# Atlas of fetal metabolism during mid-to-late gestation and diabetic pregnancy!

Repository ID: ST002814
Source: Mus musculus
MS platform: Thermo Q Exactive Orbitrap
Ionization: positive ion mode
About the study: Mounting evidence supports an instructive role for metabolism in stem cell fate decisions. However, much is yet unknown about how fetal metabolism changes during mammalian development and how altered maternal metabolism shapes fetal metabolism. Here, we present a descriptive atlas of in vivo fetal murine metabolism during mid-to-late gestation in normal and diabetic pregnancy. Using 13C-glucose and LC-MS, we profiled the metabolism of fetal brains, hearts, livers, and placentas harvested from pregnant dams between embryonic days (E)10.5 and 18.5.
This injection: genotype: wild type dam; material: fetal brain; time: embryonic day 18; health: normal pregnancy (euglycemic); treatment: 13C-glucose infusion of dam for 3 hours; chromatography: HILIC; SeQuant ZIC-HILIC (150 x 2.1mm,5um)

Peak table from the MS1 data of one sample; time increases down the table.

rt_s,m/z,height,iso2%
578,827.918,6.1e4,-
578,97.991,4.5e4,-
578,212.015,3.8e4,-
578,596.309,3.8e4,-
578,235.116,3.2e4,-
578,750.065,3.1e4,-
578,508.040,3.1e4,-
578,246.132,2.8e4,-
578,589.007,2.6e4,-
578,417.159,2.2e4,-
578,507.877,1.9e4,-
578,508.031,1.8e4,-
578,166.097,1.5e4,-
578,513.017,1.5e4,-
578,186.123,1.4e4,-
578,468.003,1.3e4,-
578,139.050,1.2e4,-
578,229.198,8.9e3,-
582,319.112,1.9e5,-
582,621.190,1.9e5,-
582,212.061,1.7e5,-
582,621.566,1.7e5,-
582,281.072,1.6e5,-
582,212.104,1.4e5,-
582,284.082,1.4e5,-
582,264.046,9.6e4,-
582,400.242,9.3e4,-
582,709.645,8.3e4,-
582,267.055,7.9e4,-
582,282.075,7.4e4,-
582,621.817,6.7e4,-
582,828.086,6.6e4,-
582,710.503,6.3e4,-
582,768.028,6.2e4,-
582,244.028,6.0e4,-
582,551.950,5.3e4,-
582,228.025,5.0e4,-
582,207.005,4.8e4,-
582,245.032,4.6e4,-
582,283.079,4.2e4,-
582,790.002,4.0e4,-
582,586.973,3.9e4,-
582,127.039,3.9e4,-
582,231.035,3.8e4,-
582,521.064,3.8e4,-
582,484.274,3.4e4,-
582,364.098,3.3e4,-
582,472.123,3.2e4,-
582,342.200,3.2e4,-
582,145.097,2.9e4,-
582,229.028,2.7e4,-
582,274.013,2.6e4,-
582,247.039,2.6e4,-
582,503.101,2.5e4,-
582,266.052,2.3e4,-
582,304.078,2.2e4,-
582,772.040,1.8e4,-
582,392.285,1.4e4,-
582,157.028,1.2e4,-
582,195.064,9.9e3,-
585,283.017,1.5e5,-
585,277.101,9.0e4,-
585,290.144,8.0e4,-
585,212.011,7.2e4,-
585,262.138,5.5e4,-
585,212.077,4.3e4,-
585,462.192,3.6e4,-
585,320.107,3.5e4,-
585,221.148,2.5e4,-
585,827.750,2.1e4,-
585,680.779,2.0e4,-
585,175.118,1.8e4,-
585,218.138,1.1e4,-
585,171.088,1.1e4,-
588,252.143,6.1e4,-
588,386.230,5.1e4,-
588,304.159,4.8e4,-
588,744.079,4.2e4,-
588,265.055,4.2e4,-
588,828.754,2.5e4,-
588,360.148,1.9e4,-
588,372.543,1.7e4,-
588,157.122,1.0e4,-
591,212.129,1.5e5,-
591,212.058,9.5e4,-
591,276.154,8.7e4,-
591,565.125,4.7e4,-
591,587.107,4.0e4,-
591,141.113,2.5e4,-
591,175.169,2.1e4,-
591,176.141,2.0e4,-
591,257.168,1.7e4,-
591,128.070,1.6e4,-
594,516.183,1.9e5,-
594,488.161,1.4e5,-
594,322.122,1.2e5,-
594,350.154,1.2e5,-
594,263.086,1.2e5,-
594,175.089,1.1e5,-
594,612.178,1.1e5,-
